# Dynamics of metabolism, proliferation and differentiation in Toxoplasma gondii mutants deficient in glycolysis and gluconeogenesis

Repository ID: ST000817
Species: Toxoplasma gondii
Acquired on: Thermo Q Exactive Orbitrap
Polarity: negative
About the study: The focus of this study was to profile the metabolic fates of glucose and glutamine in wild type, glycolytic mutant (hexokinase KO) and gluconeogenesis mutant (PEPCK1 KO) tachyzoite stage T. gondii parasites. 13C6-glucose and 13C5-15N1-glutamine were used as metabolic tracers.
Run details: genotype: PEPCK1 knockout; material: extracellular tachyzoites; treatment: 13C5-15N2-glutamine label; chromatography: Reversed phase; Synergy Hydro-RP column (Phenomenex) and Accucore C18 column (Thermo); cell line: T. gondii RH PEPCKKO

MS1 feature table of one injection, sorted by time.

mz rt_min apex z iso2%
114.055 1.26 1.3e5 - -
321.028 1.26 1.1e5 - -
379.052 1.26 1.1e5 - -
216.968 1.26 1.1e5 - -
557.195 1.26 9.7e4 - -
530.878 1.26 9.0e4 - -
399.037 1.26 9.0e4 - -
111.019 1.26 9.0e4 - -
289.021 1.26 7.1e4 - -
295.106 1.26 6.4e4 - -
377.055 1.26 2.5e5 - -
320.109 1.26 1.1e5 - -
187.060 1.26 1.0e5 - -
362.121 1.26 9.5e4 - -
673.045 1.26 9.4e4 - -
265.096 1.27 1.7e5 - -
303.070 1.27 1.4e5 - -
294.815 1.27 1.2e5 - -
344.820 1.27 1.0e5 - -
526.885 1.27 9.9e4 - -
326.759 1.27 9.5e4 - -
132.029 1.27 8.4e4 - -
588.837 1.27 6.5e4 - -
110.898 1.27 1.2e5 - -
484.899 1.27 1.2e5 - -
355.074 1.27 1.1e5 - -
119.946 1.27 9.6e4 - -
388.760 1.27 8.5e4 - -
485.192 1.27 8.0e4 - -
272.031 1.27 7.5e4 - -
309.023 1.27 6.8e4 - -
212.111 1.28 1.0e5 - -
299.987 1.28 7.0e4 - -
398.971 1.28 7.0e4 - -
139.039 1.28 6.4e4 - -
259.921 1.28 2.0e5 - -
313.099 1.28 1.6e5 - -
396.154 1.28 1.3e5 - -
261.091 1.28 1.2e5 - -
617.128 1.28 1.1e5 - -
504.188 1.28 1.0e5 - -
239.095 1.28 9.8e4 - -
153.018 1.28 8.9e4 - -
247.974 1.28 8.7e4 - -
207.050 1.28 7.1e4 - -
144.065 1.28 6.9e4 - -
360.177 1.29 1.6e5 - -
165.835 1.29 1.4e5 - -
122.035 1.29 1.1e5 - -
229.971 1.29 8.4e4 - -
244.897 1.29 7.9e4 - -
107.024 1.29 7.4e4 - -
521.153 1.29 7.1e4 - -
277.945 1.29 6.7e4 - -
148.042 1.29 6.1e4 - -
216.980 1.29 1.0e5 - -
436.981 1.29 9.8e4 - -
530.926 1.29 8.9e4 - -
172.940 1.29 8.1e4 - -
476.193 1.29 7.9e4 - -
134.942 1.29 7.0e4 - -
132.945 1.30 2.0e5 - -
474.965 1.30 1.2e5 - -
292.818 1.30 1.0e5 - -
178.896 1.30 8.7e4 - -
482.996 1.30 6.9e4 - -
163.846 1.30 6.6e4 - -
275.041 1.30 6.1e4 - -
354.012 1.30 8.5e4 - -
250.833 1.30 6.9e4 - -
302.847 1.31 7.4e4 - -
236.856 1.31 2.1e5 - -
414.999 1.31 1.6e5 - -
293.991 1.31 9.0e4 - -
167.836 1.31 6.2e4 - -
357.021 1.31 6.1e4 - -
312.095 1.31 6.0e4 - -
281.874 1.32 9.1e4 - -
199.060 1.32 6.2e4 - -
294.890 1.33 2.2e5 - -
296.888 1.33 2.1e5 - -
296.859 1.33 1.1e5 - -
173.830 1.33 8.7e4 - -
298.886 1.33 8.1e4 - -
290.873 1.33 7.5e4 - -
232.025 1.34 7.2e4 - -
177.844 1.34 6.0e4 - -
234.859 1.34 2.7e5 - -
216.928 1.34 1.7e5 - -
272.009 1.34 1.4e5 - -
176.825 1.34 1.2e5 - -
259.022 1.34 1.0e5 - -
274.887 1.34 9.9e4 - -
136.916 1.34 7.2e4 - -
174.084 1.34 7.1e4 - -
238.900 1.34 6.5e4 - -
311.957 1.35 6.3e4 - -
209.833 1.35 1.6e5 - -
144.065 1.35 5.9e4 - -
425.008 1.36 6.1e4 - -
179.839 1.37 9.1e4 - -
283.871 1.37 7.5e4 - -
275.068 1.37 7.3e4 - -
329.980 1.37 6.5e4 - -
156.915 1.37 2.2e5 - -
193.815 1.37 2.2e5 - -
212.877 1.37 9.7e4 - -
274.877 1.37 1.2e5 - -
216.918 1.38 3.1e5 - -
335.059 1.38 2.9e5 - -
143.034 1.38 2.1e5 - -
214.874 1.38 9.1e4 - -
194.946 1.38 7.7e4 - -
142.974 1.38 7.6e4 - -
163.002 1.38 6.6e4 - -
229.071 1.38 6.0e4 - -
159.859 1.38 6.7e4 - -
194.927 1.39 5.9e4 - -
216.909 1.41 2.0e5 - -
259.816 1.41 1.8e5 - -
244.888 1.41 1.2e5 - -
242.029 1.41 8.9e4 - -
215.868 1.42 2.5e5 - -
247.118 1.42 1.8e5 - -
606.074 1.42 1.3e5 - -
181.836 1.42 9.5e4 - -
215.075 1.42 6.5e4 - -
161.849 1.42 6.4e4 - -
336.072 1.42 6.0e4 - -
154.897 1.42 1.8e5 - -
176.900 1.42 1.7e5 - -
122.893 1.42 6.9e4 - -
217.865 1.43 1.6e5 - -
121.028 1.43 9.2e4 - -
156.894 1.45 1.1e5 - -
211.001 1.48 1.2e5 - -
240.982 1.48 8.7e4 - -
329.060 1.48 6.1e4 - -
189.019 1.49 1.5e5 - -
312.095 1.50 6.0e4 - -
186.864 1.53 8.3e4 - -
227.904 1.56 8.4e4 - -
216.898 1.58 6.0e4 - -
277.059 1.60 9.1e4 - -
267.848 1.61 7.3e4 - -
129.054 1.65 2.2e5 - -
281.105 1.66 2.9e5 - -
344.146 1.66 1.3e5 - -
254.926 1.67 6.2e4 - -
143.070 1.68 1.8e5 - -
232.944 1.68 1.4e5 - -
357.089 1.74 6.1e4 - -
226.927 1.78 1.6e5 - -
213.124 1.78 6.8e4 - -
299.973 1.79 1.6e5 - -
264.881 1.79 7.7e4 - -
164.070 1.79 6.5e4 - -
293.075 1.79 6.2e4 - -
310.002 1.81 2.5e5 - -
182.045 1.81 2.3e5 - -
289.944 1.81 1.5e5 - -
171.833 1.81 1.0e5 - -
291.941 1.81 1.0e5 - -
332.096 1.81 8.9e4 - -
122.035 1.81 8.0e4 - -
276.062 1.81 7.4e4 - -
301.970 1.81 6.0e4 - -
343.976 1.82 7.8e4 - -
174.828 1.83 3.3e5 - -
254.080 1.83 1.2e5 - -
186.855 1.85 1.2e5 - -
286.091 1.85 1.1e5 - -
248.909 1.85 7.9e4 - -
328.151 1.90 6.1e4 - -
123.901 1.92 6.9e4 - -
238.871 1.94 6.9e4 - -
196.893 1.95 1.3e5 - -
180.911 1.95 1.1e5 - -
129.054 1.98 2.7e5 - -
304.097 1.98 2.2e5 1 -
401.168 1.98 9.4e4 - -
134.048 2.03 3.4e5 - -
265.851 2.03 1.1e5 - -
254.917 2.04 1.3e5 - -
186.929 2.05 2.6e5 - -
225.897 2.05 2.0e5 - -
302.135 2.06 7.3e4 - -
219.845 2.07 8.4e4 - -
346.162 2.07 6.8e4 - -
254.843 2.07 6.8e4 - -
318.113 2.13 2.1e5 - -
287.070 2.19 8.6e4 - -
197.901 2.20 7.6e4 - -
245.114 2.23 1.7e5 - -
227.139 2.30 1.3e5 - -
306.085 2.35 2.1e5 1 -
363.040 2.35 1.0e5 - -
307.077 2.35 8.3e4 - -
373.068 2.37 2.2e5 1 -
395.050 2.37 7.3e4 - -
231.087 2.38 8.2e4 - -
403.048 2.38 7.8e4 - -
112.998 2.38 6.6e4 - -
303.913 2.38 6.2e4 - -
342.167 2.41 1.7e5 1 -
187.860 2.42 1.8e5 1 -
291.102 2.50 8.8e4 - -
196.884 2.50 2.1e5 - -
229.119 2.53 7.8e4 - -
152.977 2.61 2.9e5 - -
403.049 2.62 7.9e4 - -
377.055 2.64 1.3e5 - -
417.063 2.64 6.9e4 - -
387.084 2.64 2.2e5 1 -
321.092 2.64 8.9e4 - -
409.066 2.65 8.2e4 - -
419.022 2.66 6.1e4 - -
320.100 2.67 2.5e5 - -
104.024 2.68 1.5e5 - -
189.857 2.68 1.2e5 - -
240.855 2.72 6.0e4 - -
349.013 2.80 7.2e4 - -
332.860 2.90 7.1e4 - -
129.054 2.99 3.1e5 - -
284.114 3.04 6.4e4 - -
440.132 3.05 1.3e5 1 -
247.962 3.31 6.4e4 - -
152.977 3.31 2.9e5 - -
165.018 3.31 1.6e5 - -
199.804 3.34 6.6e4 - -
227.894 3.38 6.4e4 - -
300.156 3.38 7.4e4 - -
112.998 3.47 7.0e4 - -
342.167 3.48 9.5e4 - -
129.054 3.55 3.1e5 - -
307.856 3.60 7.9e4 - -
346.162 3.68 2.0e5 - -
207.930 3.71 2.9e5 - -
301.140 3.82 1.6e5 - -
287.125 3.84 2.1e5 1 -
360.177 3.87 2.0e5 - -
316.151 3.92 1.4e5 - -
326.172 3.95 1.1e5 - -
111.019 4.00 1.1e5 - -
323.133 4.01 1.3e5 - -
402.134 4.06 6.8e4 - -
129.054 4.10 2.8e5 - -
215.075 4.10 6.1e4 - -
301.140 4.21 1.1e5 - -
275.879 4.23 7.9e4 - -
152.977 4.25 3.5e5 - -
112.998 4.33 6.3e4 - -
129.054 4.39 2.9e5 - -
225.795 4.40 8.0e4 - -
158.081 4.50 8.8e4 - -
221.800 4.55 1.1e5 - -
138.859 4.60 1.9e5 - -
284.114 4.60 9.0e4 - -
261.124 4.65 8.6e4 - -
143.070 4.69 2.1e5 - -
243.134 4.69 1.5e5 1 -
112.998 4.81 7.2e4 - -
186.113 4.86 7.1e4 - -
128.877 4.90 2.9e5 - -
127.039 4.96 3.3e5 - -
356.183 5.09 2.0e5 1 -
150.030 5.20 7.4e4 - -
321.109 5.26 8.1e4 - -
209.045 5.35 1.0e5 - -
195.810 5.45 8.4e4 - -
285.908 5.47 9.9e4 - -
112.998 5.47 6.6e4 - -
289.122 5.50 1.4e5 - -
207.011 5.60 8.2e4 - -
206.972 5.80 2.1e5 - -
179.034 5.82 6.6e4 - -
209.045 5.94 7.3e4 - -
340.187 5.98 1.3e5 - -
225.795 5.98 9.5e4 - -
197.807 6.02 8.4e4 - -
112.998 6.04 8.1e4 - -
112.998 6.24 7.2e4 - -
240.855 6.28 7.5e4 - -
112.998 6.38 6.7e4 - -
388.874 6.41 2.3e5 - -
178.977 6.41 2.2e5 - -
195.810 6.53 6.2e4 - -
232.763 6.56 6.7e4 - -
215.075 6.62 6.1e4 - -
219.087 6.62 5.9e4 - -
154.897 6.64 1.1e5 - -
112.998 6.65 6.6e4 - -
178.903 6.78 7.0e4 - -
112.998 6.91 6.2e4 - -
215.009 6.95 8.5e4 - -
264.872 6.98 1.4e5 - -
112.998 7.07 7.1e4 - -
256.955 7.08 9.8e4 - -
278.044 7.20 1.0e5 - -
243.946 7.26 6.5e4 - -
112.998 7.30 6.8e4 - -
123.945 7.45 2.4e5 - -
159.877 7.47 1.1e5 - -
240.855 7.47 7.2e4 - -
326.830 7.55 7.2e4 - -
143.070 7.60 2.5e5 - -
248.900 7.70 2.0e5 - -
336.859 7.75 1.5e5 - -
123.901 7.77 1.2e5 - -
179.034 7.80 7.3e4 - -
191.931 7.81 7.6e4 - -
112.998 7.81 6.6e4 - -
225.795 7.85 1.2e5 - -
197.807 7.85 6.3e4 - -
316.887 7.93 8.9e4 - -
275.114 7.93 6.3e4 - -
226.917 7.96 2.2e5 - -
472.834 7.96 8.1e4 - -
161.875 8.01 7.2e4 - -
112.998 8.04 6.5e4 - -
197.807 8.12 6.1e4 - -
250.883 8.17 6.9e4 - -
112.998 8.20 7.0e4 - -
303.138 8.25 2.0e5 - -
112.998 8.33 6.8e4 - -
138.906 8.34 1.3e5 - -
312.854 8.44 7.3e4 - -
197.807 8.50 6.3e4 - -
154.897 8.69 1.1e5 - -
123.901 8.70 1.3e5 - -
197.807 8.70 7.0e4 - -
185.045 8.70 6.1e4 - -
145.086 8.72 3.1e5 - -
209.079 8.75 1.6e5 - -
277.067 8.77 6.3e4 - -
215.075 8.78 7.1e4 - -
112.998 8.85 7.8e4 - -
400.191 8.87 6.0e4 - -
701.192 8.92 1.0e5 - -
123.945 8.93 2.5e5 - -
248.887 8.94 2.0e5 - -
209.078 8.94 1.4e5 - -
311.223 8.95 6.3e4 - -
452.850 8.98 6.0e4 - -
173.023 9.02 8.0e4 - -
197.889 9.05 6.5e4 - -
112.998 9.05 8.2e4 - -
316.874 9.09 2.1e5 - -
243.123 9.09 8.4e4 - -
215.075 9.09 7.2e4 - -
310.857 9.09 2.0e5 - -
141.867 9.24 7.5e4 - -
128.877 9.25 3.6e5 - -
337.123 9.27 1.3e5 - -
158.071 9.28 1.1e5 - -
378.845 9.37 1.5e5 - -
136.871 9.39 1.8e5 - -
225.795 9.44 1.4e5 - -
244.985 9.44 9.6e4 - -
446.832 9.49 1.0e5 - -
214.144 9.50 7.3e4 - -
130.874 9.52 6.2e4 - -
137.023 9.53 3.5e5 1 -
143.070 9.53 2.7e5 - -
112.998 9.54 7.1e4 - -
238.858 9.55 1.1e5 - -
240.855 9.55 6.2e4 - -
158.071 9.59 1.3e5 - -
182.896 9.60 3.1e5 - -
112.998 9.60 9.0e4 - -
171.833 9.64 7.9e4 - -
712.224 9.66 6.0e4 - -
290.082 9.66 6.4e4 - -
124.893 9.68 6.8e4 - -
144.942 9.68 8.6e4 - -
452.850 9.70 8.0e4 - -
185.844 9.71 1.2e5 - -
174.864 9.71 9.4e4 - -
181.976 9.72 7.7e4 - -
128.877 9.77 3.3e5 - -
299.096 9.77 1.3e5 - -
320.171 9.82 1.2e5 - -
173.830 9.84 8.5e4 - -
294.982 9.86 8.8e4 - -
929.373 9.87 6.0e4 1 -
310.143 9.88 9.9e4 - -
230.986 9.89 8.7e4 - -
578.161 9.90 1.7e5 1 -
136.909 9.91 3.6e5 - -
188.932 9.91 1.7e5 - -
361.151 10.00 9.2e4 - -
143.070 10.01 2.9e5 - -
112.998 10.01 9.0e4 - -
121.028 10.01 2.8e5 - -
384.862 10.01 1.8e5 - -
330.042 10.01 1.0e5 - -
340.071 10.02 1.7e5 1 -
258.085 10.02 9.2e4 - -
408.058 10.02 7.8e4 - -
241.108 10.04 8.3e4 - -
